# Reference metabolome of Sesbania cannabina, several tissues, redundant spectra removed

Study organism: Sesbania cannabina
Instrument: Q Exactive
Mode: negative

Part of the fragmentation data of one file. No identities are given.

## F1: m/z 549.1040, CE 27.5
59.0126	1
77.0384	2
121.0285	100
122.0317	4
165.0185	58
166.0222	2
181.0651	3
197.0603	3
225.0549	1
313.0724	1
357.0620	1
417.0975	2
505.1149	2
549.1039	23

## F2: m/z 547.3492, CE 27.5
55.0174	1
57.0331	2
59.0126	100
60.0159	1
71.0125	17
73.0282	4
83.0127	4
85.0283	11
87.0077	1
89.0233	3
93.0698	3
95.0126	2
97.0282	1
99.0077	3
101.0233	11
113.0234	10
119.0340	1
125.0240	1
159.0290	2
161.0447	9
213.1850	1
343.2860	1
357.2277	4
375.2398	5
469.3177	1
487.3271	26
488.3338	4
505.3380	17
506.3391	2

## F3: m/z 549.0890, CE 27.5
59.0125	75
71.0126	42
74.0235	16
75.0075	19
85.0281	23
89.0234	16
101.0234	13
113.0233	24
128.0341	33
143.0454	42
151.0029	16
160.0395	11
243.0302	12
249.0615	13
254.0780	9
255.0298	36
267.0739	19
271.0245	75
272.0301	12
272.0891	16
281.0909	10
295.0728	10
300.0275	100
301.0339	40
306.0767	62
309.0877	16
311.1036	60
315.0984	17
337.0820	26
355.0955	23
369.1084	57
387.1192	46
429.1310	10
489.1521	18
505.0978	67
506.0996	10

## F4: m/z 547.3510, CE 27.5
57.0333	1
59.0126	100
60.0159	2
71.0126	19
73.0282	5
83.0127	2
85.0283	8
87.0078	1
89.0232	11
95.0128	2
97.0287	1
99.0075	2
101.0233	12
113.0233	12
119.0340	4
125.0237	1
143.0341	2
161.0446	4
179.0552	2
213.1853	4
291.1974	1
292.2000	1
293.2051	1
309.2068	2
310.2098	2
311.2139	3
343.2850	3
367.2836	1
487.3277	12
488.3322	1
505.3387	8
506.3427	1
547.3437	1

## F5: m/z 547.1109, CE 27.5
59.0125	100
60.0159	2
65.0020	5
71.0126	15
73.0283	4
83.0127	2
85.0282	7
89.0231	8
95.0128	2
97.0285	3
99.0078	2
101.0233	6
113.0233	10
119.0341	3
121.0284	6
133.0284	9
161.0444	4
165.0185	35
214.0257	3
229.0501	6
240.0421	5
255.0294	4
255.0664	3
256.0372	2
271.0605	6
283.0260	2
283.0621	7
284.0329	4
299.0561	81
300.0599	7
371.0969	4
486.3159	3
487.3280	7
503.1198	8
504.3271	2
505.3391	4

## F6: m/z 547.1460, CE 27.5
57.0331	4
59.0125	64
71.0126	24
72.9918	6
73.0281	5
75.0074	15
85.0283	23
87.0076	7
89.0232	6
95.0126	6
96.9585	3
99.0076	13
101.0231	6
113.0234	28
115.0021	3
117.0181	3
121.0285	87
122.0315	4
133.0285	5
134.0363	36
149.0595	3
160.0157	9
161.0446	5
175.0238	3
175.0388	11
193.0342	4
193.0500	20
231.0499	3
249.0604	9
353.0876	3
371.0982	100
372.1024	9
425.1095	5
487.3260	10
505.3355	4
547.1461	39

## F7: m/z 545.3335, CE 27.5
57.0333	1
59.0125	100
60.0159	1
71.0126	24
72.9919	2
73.0282	6
83.0126	3
85.0283	8
87.0076	2
89.0232	15
95.0127	3
99.0077	2
101.0233	15
113.0234	17
119.0340	8
125.0238	1
131.0340	1
143.0341	2
161.0448	7
179.0555	4
208.9331	2
253.0941	1
309.2072	3
373.2234	4
485.3124	9
486.3152	2
503.3227	6

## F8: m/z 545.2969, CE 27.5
59.0125	31
71.0126	10
72.9918	1
73.0282	3
83.0126	2
85.0283	4
87.0077	1
89.0231	6
97.0647	1
99.0075	2
101.0232	8
113.0234	6
113.0960	2
115.0753	1
119.0340	2
161.0447	3
165.1275	2
167.1432	1
181.1230	2
183.1384	1
193.1229	1
195.1388	2
209.1183	1
211.1329	3
221.1546	2
229.1451	1
247.2059	4
253.0927	19
273.1862	2
281.2120	1
291.1968	30
292.2002	2
309.2071	100
310.2104	8
485.3109	2
503.3248	1

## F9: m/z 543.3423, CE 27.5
59.0125	51
60.9915	12
61.9870	12
71.0127	37
72.9918	84
75.0074	25
80.9639	23
81.0334	13
83.0490	41
85.0283	33
88.9868	100
89.0230	13
90.0186	17
90.9910	16
91.0026	34
96.9589	17
101.0232	19
113.0234	27
117.0334	15
125.0235	29
145.0287	20
205.0703	17
224.1765	20
225.1604	19
255.0291	14
267.0728	43
284.0324	16
398.2396	12
447.2973	21
449.3130	23
450.3162	27
451.3293	99
452.3345	17
465.3064	14
466.3112	21
525.1627	21

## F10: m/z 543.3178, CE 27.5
57.0333	1
59.0125	100
60.0158	1
61.9871	1
71.0126	22
72.9919	1
73.0282	6
83.0125	2
85.0283	9
87.0077	1
89.0232	9
95.0127	3
99.0076	2
101.0233	11
113.0233	18
119.0339	3
123.0807	1
143.0342	2
161.0448	9
171.1021	1
179.0564	1
239.1648	1
289.1821	1
339.2562	1
383.2075	5
401.2181	3
483.2967	14
484.2999	2
501.3073	7
502.3153	1

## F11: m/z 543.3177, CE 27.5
57.0333	2
59.0126	100
60.0159	1
71.0126	21
72.9919	1
73.0283	5
83.0128	2
85.0283	9
87.0076	1
89.0232	8
95.0126	2
99.0077	3
101.0233	11
113.0234	16
119.0340	3
137.0236	1
143.0344	1
159.0291	1
161.0447	7
171.1022	1
179.0556	1
239.1655	1
339.2555	1
383.2081	4
401.2182	3
483.2971	12
484.3003	2
501.3076	5
502.3140	1

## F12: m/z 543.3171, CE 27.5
55.0175	2
57.0333	1
58.0047	2
59.0126	100
71.0126	34
72.9918	1
73.0282	11
83.0127	5
85.0283	12
87.0077	2
89.0232	14
95.0128	4
97.0282	1
99.0074	3
101.0233	16
113.0233	25
119.0338	5
125.0238	1
143.0343	2
161.0448	6
179.0568	1
195.1389	3
339.1813	4
357.1941	1
483.2964	16
484.2997	2
501.3063	6
543.3193	22

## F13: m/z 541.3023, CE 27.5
59.0126	100
60.0160	1
71.0126	4
73.0283	2
85.0284	1
89.0233	1
99.0440	2
101.0233	3
113.0234	2
541.3064	4

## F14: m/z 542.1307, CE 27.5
116.0495	4
159.0316	1
160.0395	100
161.0431	4
175.0393	2
204.0295	5
218.0456	1
279.0545	1
294.0775	5
336.0877	3
337.0926	2
366.0828	15
367.0860	1
542.1299	7

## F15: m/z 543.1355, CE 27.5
59.0125	32
71.0126	27
73.0281	10
78.9845	4
79.9560	9
80.9639	58
83.0487	3
83.9404	3
85.0283	10
87.0075	9
93.0336	5
94.9797	11
96.9586	4
101.0232	9
113.0233	6
117.0332	5
119.0490	33
123.0440	4
125.0236	6
127.0390	3
134.9747	5
145.0285	11
148.9903	5
149.0593	4
161.0470	3
161.0595	18
164.9852	8
169.0636	3
205.0500	100
206.0527	8
215.0704	3
223.0620	3
225.0077	15
259.0609	17
263.0769	4

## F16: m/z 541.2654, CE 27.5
59.0125	100
65.0723	6
71.0125	40
73.0284	25
73.1073	6
83.0128	11
85.0282	12
89.0230	16
101.0232	26
113.0233	15
119.0343	6
212.2008	7
275.2016	21
293.2108	9
497.2764	34

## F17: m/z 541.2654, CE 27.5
57.0333	2
59.0125	100
60.0158	2
61.9870	8
69.0332	2
71.0126	29
72.9918	3
73.0282	11
74.0235	2
75.0076	2
78.9574	1
83.0124	3
85.0282	10
87.0075	2
88.9867	2
89.0231	13
95.0126	3
96.9589	10
98.0234	1
99.0075	1
101.0233	17
113.0235	17
119.0339	5
125.0232	3
131.0344	2
141.0173	1
143.0343	1
161.0447	4
179.0559	2
211.1349	2
335.2222	2
336.2259	3
337.2285	4
410.8998	2
428.2066	2
541.2710	5

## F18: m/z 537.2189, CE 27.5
57.0332	4
59.0125	87
60.0159	2
68.9969	2
71.0126	24
72.9918	5
73.0281	2
75.0075	16
83.0125	2
85.0282	22
87.0075	8
89.0231	5
95.0127	5
97.0646	2
99.0076	13
99.0440	2
101.0233	2
103.0025	2
113.0233	24
115.0028	3
117.0185	3
129.0185	2
175.0239	3
207.1380	3
209.1177	5
225.1490	2
227.1286	11
231.0507	2
249.0614	22
267.0721	11
287.1502	5
309.0825	6
361.1851	2
477.1997	2
519.2086	11
537.2188	100

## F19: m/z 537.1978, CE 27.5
59.0125	75
71.0125	50
72.9918	6
85.0282	12
89.0232	58
101.0231	31
109.0285	16
113.0232	22
119.0340	24
136.0155	28
137.0232	7
145.0287	13
151.0392	24
159.0438	5
160.0157	7
161.0235	7
175.0388	11
179.0553	7
187.0396	10
188.0452	6
202.0628	7
227.0350	7
251.0715	6
255.0298	11
279.0664	15
284.0334	13
294.0899	9
297.1133	7
309.0766	8
312.0996	9
324.1000	15
327.1237	42
328.1268	5
339.1237	100
340.1260	13
457.1240	32

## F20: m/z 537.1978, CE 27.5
59.0125	75
71.0125	50
72.9918	6
85.0282	12
89.0232	58
101.0231	31
109.0285	16
113.0232	22
119.0340	24
136.0155	28
137.0232	7
145.0287	13
151.0392	24
159.0438	5
160.0157	7
161.0235	7
175.0388	11
179.0553	7
187.0396	10
188.0452	6
202.0628	7
227.0350	7
251.0715	6
255.0298	11
279.0664	15
284.0334	13
294.0899	9
297.1133	7
309.0766	8
312.0996	9
324.1000	15
327.1237	42
328.1268	5
339.1237	100
340.1260	13
457.1240	32

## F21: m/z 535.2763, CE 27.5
55.0174	3
57.0332	3
59.0125	100
61.9870	7
71.0125	32
72.9919	6
73.0283	10
75.0074	27
83.0126	5
85.0282	21
87.0076	8
89.0232	11
95.0132	3
96.9590	3
97.0647	6
99.0077	4
101.0232	18
113.0234	17
116.9276	3
119.0338	4
125.0232	3
134.0358	3
135.0440	8
161.0443	4
167.1069	9
199.0392	4
227.1652	14
257.1752	8
287.2235	15
289.1831	3
331.2508	4
431.2661	9
449.2766	14
475.3315	4
491.2922	30
492.2903	8

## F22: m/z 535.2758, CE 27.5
57.0332	2
59.0125	100
61.9870	4
71.0126	28
72.9919	4
73.0282	17
75.0074	4
78.9578	3
83.0126	7
84.9498	3
85.0283	9
87.0075	3
89.0231	18
95.0130	3
96.9588	3
99.0078	5
101.0232	29
101.0594	2
111.0076	2
113.0233	17
119.0343	8
125.0236	4
131.0340	3
135.0288	2
143.0342	5
149.0234	3
149.0446	5
151.0384	2
161.0448	10
179.0560	8
267.0719	3
373.1275	2
415.2337	14
417.2133	2
433.2426	4
505.1859	2

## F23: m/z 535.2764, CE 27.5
57.0333	4
59.0126	100
61.9871	7
69.0331	3
71.0126	34
72.9918	6
73.0284	9
75.0076	24
83.0128	7
85.0283	15
87.0077	8
89.0233	10
95.0126	3
97.0650	3
99.0080	6
101.0232	17
111.0073	3
113.0236	14
123.9836	2
129.0185	2
135.0443	5
143.0456	3
148.0926	3
161.0460	3
167.1067	4
199.0398	4
227.1650	13
257.1763	8
287.2241	12
315.0476	3
331.2463	3
431.2658	6
449.2775	11
450.1152	3
491.2892	22
493.3011	4

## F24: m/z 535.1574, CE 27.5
59.0125	69
71.0125	23
73.0282	7
75.0076	11
85.0282	9
89.0231	13
101.0231	13
113.0232	11
119.0341	6
132.0445	6
134.0602	6
160.0396	17
161.0466	8
162.0553	23
165.0398	5
188.0336	9
193.0370	15
227.1294	7
257.0926	10
267.0724	11
267.1139	8
269.0937	15
281.0568	6
283.1079	7
285.1248	17
287.1498	23
309.0873	6
311.1037	100
312.1073	11
329.1140	46
337.0824	17
355.0930	50
356.0966	6
387.1196	24
459.1425	11
503.1310	34

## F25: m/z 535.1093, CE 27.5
57.0332	4
59.0125	54
65.0020	14
71.0125	16
72.9919	3
73.0282	5
75.0075	7
83.0126	6
85.0283	12
87.0075	26
89.0232	11
99.0077	6
101.0232	9
107.0127	15
109.0284	7
113.0234	14
125.0234	7
134.0361	3
135.0442	78
136.0157	4
151.0028	96
151.0393	7
161.0448	4
175.0026	7
177.0182	3
193.0139	4
193.0498	5
249.0612	7
267.0727	14
268.0755	5
269.0757	3
287.0563	100
288.0605	9
358.1068	3
373.1304	12
491.1140	6

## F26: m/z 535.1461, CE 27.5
59.0126	9
63.0227	4
65.0019	6
71.0126	3
83.0127	5
85.0281	2
89.0232	1
101.0232	1
107.0127	13
108.0207	5
113.0235	2
121.0285	4
123.0077	1
125.0233	2
135.0446	3
136.0156	5
138.0312	2
149.0236	14
150.0314	4
151.0028	36
152.0081	1
153.0546	2
164.0108	7
164.0471	16
165.0185	3
169.0135	4
177.0184	4
179.0706	10
196.0010	7
315.0526	2
316.0580	3
331.0823	100
332.0859	9
371.0992	2
373.0898	2
505.1856	2

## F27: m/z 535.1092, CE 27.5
57.0332	3
59.0126	29
63.0227	3
65.0020	11
70.9229	4
71.0126	11
73.0283	5
75.0074	4
83.0126	8
85.0282	6
89.0232	4
101.0233	5
107.0127	20
111.0077	3
113.0234	5
121.0284	6
125.0233	6
135.0442	73
137.0226	3
145.0277	3
149.0240	12
150.0310	5
151.0028	100
151.0383	4
161.0235	3
164.0468	5
165.0182	6
169.0142	3
175.0020	3
287.0564	68
288.0596	7
331.0816	20
463.2163	3
491.1209	18
491.1899	3
505.1847	4

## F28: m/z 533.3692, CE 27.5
59.0125	100
71.0125	6
73.0282	2
85.0282	2
89.0232	3
101.0233	4
113.0233	4
119.0342	1
161.0446	2
165.1277	3
183.1385	3
223.1315	1
249.1104	6
267.1213	2
329.3044	1
365.2699	4
489.2850	1
491.3574	1

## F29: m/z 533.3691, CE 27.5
59.0125	100
71.0125	8
73.0283	1
78.9579	2
83.0127	1
85.0284	3
89.0232	3
101.0232	5
110.9844	1
113.0232	5
161.0445	2
185.0215	1
199.1333	3
279.1964	2
329.3052	4
347.2581	3
365.2696	24
366.2734	3
473.3488	5
491.3596	4
492.3678	1

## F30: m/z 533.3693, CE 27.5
59.0125	100
71.0126	6
73.0282	2
85.0283	3
89.0232	2
101.0232	3
113.0233	5
161.0448	2
329.3066	2
473.3483	2
491.3588	2
